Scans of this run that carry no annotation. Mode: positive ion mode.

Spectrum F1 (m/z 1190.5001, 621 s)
146.9789 9
184.0755 14
625.5242 8
723.4911 16
749.4967 11
782.5730 100
783.5757 36
784.5611 15
808.5406 16
808.5916 45
809.5942 19
810.5886 11
850.5493 9
851.5660 12

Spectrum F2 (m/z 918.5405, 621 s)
146.9811 61
164.9931 7
577.5272 15
578.4990 5
578.5352 5
599.4100 4
599.5023 35
600.5055 19
723.4937 44
724.4911 15
725.4979 5
782.5652 100
783.5670 39
784.5706 18

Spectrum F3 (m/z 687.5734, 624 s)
107.0903 6
301.1525 7
301.2163 18
317.2086 12
318.2218 6
319.1722 19
319.2218 100
320.2181 22
359.0309 6
369.3545 11
684.5816 7
685.3187 7
685.4457 47
687.5719 82

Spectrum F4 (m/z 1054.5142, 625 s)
146.9813 28
599.4543 6
599.5096 13
600.4995 7
723.4188 6
723.4944 18
724.4386 6
724.4970 11
725.5004 9
782.5696 100
783.5695 53
784.5728 13
808.5800 9
850.5579 7

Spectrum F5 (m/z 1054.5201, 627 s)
146.9792 7
421.2534 4
599.4711 4
723.4877 8
756.5438 7
782.4497 8
782.5662 100
783.5733 52
784.5875 12
808.5860 15
809.5750 7
850.5421 18
851.5477 9
918.5417 4

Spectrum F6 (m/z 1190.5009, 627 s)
146.9847 9
184.0750 18
599.4995 9
749.5003 12
782.4631 12
782.5747 100
783.5131 13
783.5733 44
784.5733 10
808.5861 45
809.5867 30
810.6015 20
850.5536 14
851.5336 8

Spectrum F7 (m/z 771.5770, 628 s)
146.9829 36
184.0739 100
226.9538 9
563.4994 7
587.4979 7
599.4946 9
697.4758 7
709.4771 8
723.4825 7
756.5557 17
757.5538 9
760.5681 13
768.5555 7
769.5759 8

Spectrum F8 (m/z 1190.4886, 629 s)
146.9841 19
723.4917 19
724.4914 15
749.4832 15
756.5586 14
782.4849 28
782.5676 100
783.5646 47
784.5767 12
808.5833 52
809.5775 24
810.5903 13
850.5430 14
851.5798 12

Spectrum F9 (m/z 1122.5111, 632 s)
146.9828 7
184.0751 6
577.5240 8
723.5016 8
724.4970 7
749.5026 6
756.5414 7
782.5706 100
783.5648 32
784.5809 10
808.5535 9
808.5931 13
809.5497 7
850.5718 15

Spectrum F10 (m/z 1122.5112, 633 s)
146.9807 12
184.0743 8
723.5073 11
782.4460 11
782.5703 100
783.4599 8
783.5759 46
784.5557 11
784.5880 12
808.5977 14
809.5950 8
811.6298 7
850.5633 12
851.5599 7

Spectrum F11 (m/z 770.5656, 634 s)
125.0023 6
146.9805 46
184.0733 100
185.0802 11
226.9523 29
551.5049 4
586.4999 4
587.4495 5
587.5093 5
599.5087 8
711.4949 4
723.4808 6
724.4362 4
768.5590 4

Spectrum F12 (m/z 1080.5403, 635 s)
146.9799 21
226.9487 12
626.5157 13
723.5024 15
749.5078 30
750.5075 14
782.5663 30
783.5670 22
808.4510 14
808.5864 100
809.5036 16
809.5856 44
810.5895 24
876.5735 15

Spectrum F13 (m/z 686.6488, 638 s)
176.0644 8
301.2207 10
317.1745 9
317.2034 19
319.2160 51
320.2343 7
616.4272 7
616.5551 65
617.5222 9
617.5644 29
618.5128 8
618.5748 9
683.4568 8
686.6468 100

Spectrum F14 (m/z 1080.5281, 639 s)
146.9815 17
226.9461 11
421.2287 18
625.5139 15
723.5028 16
724.4932 11
749.5191 31
750.4930 13
782.5045 14
782.5720 37
783.5724 26
808.5865 100
809.5886 56
810.5785 17

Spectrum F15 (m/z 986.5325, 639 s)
146.9824 29
226.9491 12
577.5193 5
599.5130 18
600.5009 8
723.4930 28
724.4984 16
725.5130 5
780.5435 4
782.4491 8
782.5700 100
783.5745 39
784.5751 9
785.5724 6

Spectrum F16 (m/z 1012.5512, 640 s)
146.9836 27
158.9627 13
226.9531 39
603.5482 8
625.5154 27
626.5177 9
749.5103 24
750.5142 13
782.5614 17
783.5676 11
808.5822 100
809.5808 60
810.6008 25
811.6146 11

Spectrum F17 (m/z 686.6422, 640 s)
158.9688 6
317.1620 10
317.2056 58
318.1759 8
318.2103 20
319.1853 10
319.2234 46
320.2177 10
616.4865 6
616.5675 56
617.5656 14
618.5792 6
683.6339 6
686.6372 100

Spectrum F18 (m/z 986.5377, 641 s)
146.9819 23
226.9518 12
577.5165 6
599.5061 16
600.5073 5
723.4996 25
724.4872 13
782.4178 5
782.5676 100
783.5687 41
784.5450 10
784.5717 10
809.5908 4
850.5613 7

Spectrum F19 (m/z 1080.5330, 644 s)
146.9845 24
226.9217 14
226.9498 21
421.2307 8
625.5123 10
749.5180 21
756.5614 8
782.5652 25
783.5549 17
808.4572 12
808.5916 100
809.5884 36
810.5953 16
876.5739 8

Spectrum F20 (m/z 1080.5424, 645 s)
146.9781 15
226.9576 11
421.2329 22
625.5294 20
749.5141 20
750.5264 15
751.5236 11
756.5529 9
782.5673 30
783.5717 20
808.4578 19
808.5897 100
809.5823 56
810.6044 24

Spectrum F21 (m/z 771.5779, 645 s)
146.9851 49
184.0736 100
185.0732 7
226.9540 25
362.9247 17
430.9079 7
577.5052 8
587.4938 7
599.4667 8
697.4859 7
709.4744 7
711.4984 6
756.5695 8
768.5503 10

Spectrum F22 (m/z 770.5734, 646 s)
95.0806 6
146.9369 6
146.9837 72
184.0728 100
185.0849 7
226.9523 35
362.9189 8
565.5217 6
566.5187 7
599.5079 12
709.4858 6
723.4823 6
724.4809 7
768.5359 6

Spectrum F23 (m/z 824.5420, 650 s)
146.9816 100
164.9922 19
184.0730 12
317.2040 24
551.5097 37
573.4836 41
685.5516 13
686.6552 15
687.5756 12
697.4819 38
698.4908 25
756.5472 64
757.5712 25
758.5757 18

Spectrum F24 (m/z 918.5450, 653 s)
146.9805 53
577.5189 11
578.5166 5
599.4088 4
599.4880 26
600.4945 12
723.4876 39
724.4951 13
725.4849 6
782.3946 4
782.5652 100
783.4116 4
783.5694 44
784.5641 12

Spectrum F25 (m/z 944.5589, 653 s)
146.9814 60
226.9504 9
603.5323 12
625.5179 30
626.5280 16
749.5142 37
750.4891 14
750.5223 21
751.5113 11
782.5718 11
808.5793 100
809.5786 45
810.5850 15
811.5952 9

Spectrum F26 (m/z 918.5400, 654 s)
146.9821 69
226.9463 5
467.2582 6
577.5118 21
578.5132 7
599.4080 5
599.5002 40
600.5001 14
723.4909 33
724.4974 20
725.4940 5
782.5607 100
783.5668 38
784.5744 11

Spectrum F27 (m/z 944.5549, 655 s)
146.9827 67
226.9504 7
603.5389 25
604.5220 7
625.5163 37
626.5109 15
627.5239 12
749.5023 62
750.5209 22
751.5038 16
808.5844 100
809.5823 49
810.5959 28
811.6010 15

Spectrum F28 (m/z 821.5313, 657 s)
146.9808 100
184.0668 16
226.9562 12
317.2057 34
551.5074 20
573.4896 22
685.4670 10
685.5409 34
686.5457 11
686.6453 16
687.6531 12
697.4730 40
756.5460 49
757.5641 11

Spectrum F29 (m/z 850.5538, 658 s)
146.9818 76
164.9948 5
577.5130 24
578.5204 9
599.5033 43
600.5038 21
723.4888 50
724.4991 22
725.5055 6
782.3850 4
782.5643 100
783.5652 42
784.5097 4
784.5650 9

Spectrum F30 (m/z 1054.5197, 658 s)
226.9499 11
723.5012 6
724.4783 5
782.5660 100
783.4168 7
783.5691 44
784.5560 17
808.5748 8
809.5884 7
850.4557 5
850.5245 10
850.5671 18
851.5271 7
918.5213 7

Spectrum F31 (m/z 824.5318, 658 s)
146.9819 100
184.0652 13
317.2010 22
551.5051 17
573.4826 23
685.5536 18
686.4658 19
686.5209 13
686.5613 21
686.6469 17
697.4792 28
698.4754 15
756.5417 63
757.5495 20

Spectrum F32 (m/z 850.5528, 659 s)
146.9823 74
164.9943 6
577.5154 20
578.5197 11
599.4994 50
600.5035 19
601.4818 4
601.5109 7
723.4947 55
724.4940 21
725.4991 5
782.5651 100
783.5662 43
784.5771 11

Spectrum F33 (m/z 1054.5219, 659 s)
146.9817 15
226.9517 6
599.4847 8
600.5025 6
723.4951 18
724.4907 12
756.5389 8
782.5565 100
783.5684 40
784.5757 12
808.5889 4
809.5768 5
850.5266 8
851.5489 5

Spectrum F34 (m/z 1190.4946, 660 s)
184.0723 11
226.9478 12
362.9255 9
723.4963 15
749.4999 16
756.5571 11
782.5709 100
783.5706 49
784.5884 12
808.5831 40
809.5851 15
810.6255 10
850.5916 10
851.5615 11

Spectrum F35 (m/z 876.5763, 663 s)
146.9823 87
226.9534 8
603.5378 21
604.5345 9
625.5228 40
626.5145 19
627.5245 9
749.5113 47
750.5244 20
751.5219 14
808.5853 100
809.5773 52
810.6044 23
811.5991 11

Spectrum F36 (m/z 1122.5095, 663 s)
146.9792 9
723.4557 9
723.5020 25
782.4491 12
782.5764 100
783.4791 11
783.5754 48
784.5126 10
784.5618 13
784.6116 6
808.5933 29
809.5875 9
850.5642 15
851.5607 7

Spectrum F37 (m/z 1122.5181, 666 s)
146.9835 9
599.5215 10
600.5103 9
723.4236 8
723.4958 23
724.4896 12
782.4827 22
782.5685 100
783.5697 55
784.5684 11
808.5894 16
809.5897 9
850.4540 9
850.5624 11

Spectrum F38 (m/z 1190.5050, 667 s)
146.9816 13
184.0722 17
226.9454 14
362.9223 9
723.5020 11
724.5001 10
782.5671 100
783.5662 37
808.5920 41
809.5538 14
809.5999 13
810.5839 9
850.5579 18
918.5287 9

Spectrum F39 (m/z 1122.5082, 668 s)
184.0731 8
723.4740 11
756.5391 7
782.5614 100
783.5622 50
784.5779 15
808.5828 23
809.5908 13
810.6136 12
850.5463 45
851.5419 19
852.6049 7
918.5145 8
986.5461 7

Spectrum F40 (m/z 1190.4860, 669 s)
146.9825 11
723.4832 12
724.4971 10
749.5087 11
756.5528 17
782.5673 100
783.5701 66
784.5746 18
808.5834 41
809.5289 16
809.5776 14
850.5082 10
850.5569 21
851.5617 11

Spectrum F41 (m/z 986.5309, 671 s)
146.9821 36
226.9518 5
577.5131 8
599.4946 24
600.5057 11
723.4938 28
724.4880 12
782.4117 8
782.5684 100
783.4415 6
783.5728 41
784.5779 9
850.5569 8
851.5686 4

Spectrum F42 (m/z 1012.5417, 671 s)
146.9828 42
226.9450 12
625.5222 25
627.5304 10
749.5116 24
750.5157 15
782.5742 23
783.5625 10
808.4220 9
808.5754 100
809.5842 50
810.5356 8
810.5984 19
811.6088 9

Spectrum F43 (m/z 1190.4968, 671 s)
146.9839 16
723.5088 14
749.4824 10
750.5129 12
756.5582 10
782.4215 10
782.4965 27
782.5632 100
783.5667 47
784.5755 16
808.5797 35
809.5848 42
810.5835 10
850.5600 16

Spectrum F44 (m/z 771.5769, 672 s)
146.9841 30
184.0724 100
226.9494 46
227.9498 9
362.9297 14
430.9123 15
588.4674 8
600.4926 8
697.4658 8
711.4852 11
723.4979 14
756.5477 17
761.5892 8
771.5847 11

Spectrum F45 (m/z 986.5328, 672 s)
146.9801 34
164.9892 4
577.5046 5
599.5038 23
600.5059 9
723.4958 30
724.5084 15
725.5065 5
782.5676 100
783.4615 9
783.5731 50
784.5756 14
808.5536 5
850.5530 5

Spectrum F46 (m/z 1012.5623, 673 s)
146.9827 29
226.9499 11
430.8756 7
625.5143 23
749.5112 33
750.5162 18
751.5229 8
782.5737 20
808.4341 8
808.5820 100
809.5823 55
810.5939 26
811.6052 7
876.5654 11

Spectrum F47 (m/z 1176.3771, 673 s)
184.0744 17
723.5010 12
756.5611 17
757.5339 9
782.5719 100
783.5730 47
783.6219 18
784.5766 17
808.4855 10
808.5829 45
809.5288 11
809.6116 35
810.5411 11
850.5683 10

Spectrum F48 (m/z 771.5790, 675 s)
146.9458 8
146.9839 38
184.0732 100
226.9508 58
362.9268 13
430.9096 10
585.4680 8
710.4657 12
711.4840 9
723.4701 10
756.5463 10
768.5159 9
768.5613 12
771.5687 9

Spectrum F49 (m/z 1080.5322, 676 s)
146.9767 15
226.9516 14
430.9001 8
749.5012 25
750.5092 11
756.5769 13
782.5791 28
783.5663 8
784.5706 8
808.4926 19
808.5814 100
809.5858 47
810.5851 20
811.5826 11

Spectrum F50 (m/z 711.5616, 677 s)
146.9842 5
158.9499 4
184.0611 5
341.2093 5
342.2086 4
343.1547 11
343.2205 100
344.1569 5
344.2241 18
345.2321 5
709.5482 4
709.5920 4
711.5662 26

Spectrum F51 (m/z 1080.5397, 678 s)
146.9845 21
749.4843 13
749.5242 15
751.5222 11
782.5686 35
808.4407 9
808.5823 100
809.4420 11
809.5189 21
809.5862 57
810.5640 19
810.5959 20
811.5490 11
811.5845 14

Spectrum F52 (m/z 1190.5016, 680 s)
146.9818 9
184.0731 10
226.9547 11
723.4902 12
782.4413 8
782.5656 100
783.5747 51
784.5769 11
808.4902 9
808.5840 30
809.5836 14
810.5797 11
850.5414 18
851.5594 11

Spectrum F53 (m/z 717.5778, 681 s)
123.1027 4
149.1299 4
158.9646 5
184.0723 6
195.0782 4
243.8850 5
349.2338 64
350.2275 14
351.1640 4
351.2466 100
352.2083 5
352.2495 13
714.5512 5
717.5789 44

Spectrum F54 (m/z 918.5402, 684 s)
146.9811 82
577.4839 10
577.5242 24
578.5135 10
599.5002 44
600.5033 25
723.4894 52
724.5050 25
725.5004 7
782.4460 11
782.5661 100
783.4583 7
783.5671 56
784.5687 11

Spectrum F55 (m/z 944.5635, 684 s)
146.9823 71
226.9504 23
603.5017 10
603.5432 12
625.5184 44
626.5132 16
749.5146 53
750.5054 18
751.4898 10
751.5372 11
782.5681 13
808.5873 100
809.5928 49
810.5881 31

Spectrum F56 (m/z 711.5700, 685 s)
95.0864 3
134.9870 3
146.9576 3
147.1154 4
226.9579 6
312.1674 3
341.2148 4
343.1059 3
343.2227 100
344.2289 30
510.2706 3
644.5428 4
645.6188 3
711.5625 38

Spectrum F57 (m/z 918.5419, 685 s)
146.9815 76
577.5169 13
578.5197 8
599.4958 39
600.5082 18
601.4996 6
723.4922 41
724.5031 25
725.4900 7
782.4399 7
782.5677 100
783.4407 6
783.5706 49
784.5701 11

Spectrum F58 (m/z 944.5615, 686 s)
146.9829 51
158.9645 12
226.9518 67
294.9392 13
603.5575 14
625.5139 39
626.5026 13
670.6099 18
749.5093 55
750.5048 22
751.5090 14
808.5832 100
809.5806 38
810.5985 28

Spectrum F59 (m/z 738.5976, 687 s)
184.0257 2
184.0732 48
185.0739 7
670.4283 2
670.6059 100
671.4642 3
671.6140 52
672.5062 3
672.6215 12

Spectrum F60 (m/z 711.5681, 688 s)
149.1345 3
158.9694 2
193.1969 2
233.2256 2
264.2639 2
267.1208 3
343.2202 100
344.2231 16
345.2303 4
644.6035 4
645.5359 3
645.5904 5
711.5665 29

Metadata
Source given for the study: animalia
Mass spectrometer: maXis
Preparation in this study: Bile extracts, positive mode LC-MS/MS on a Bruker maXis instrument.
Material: bile
Method: positive mode LC-MS/MS, maXis
Title: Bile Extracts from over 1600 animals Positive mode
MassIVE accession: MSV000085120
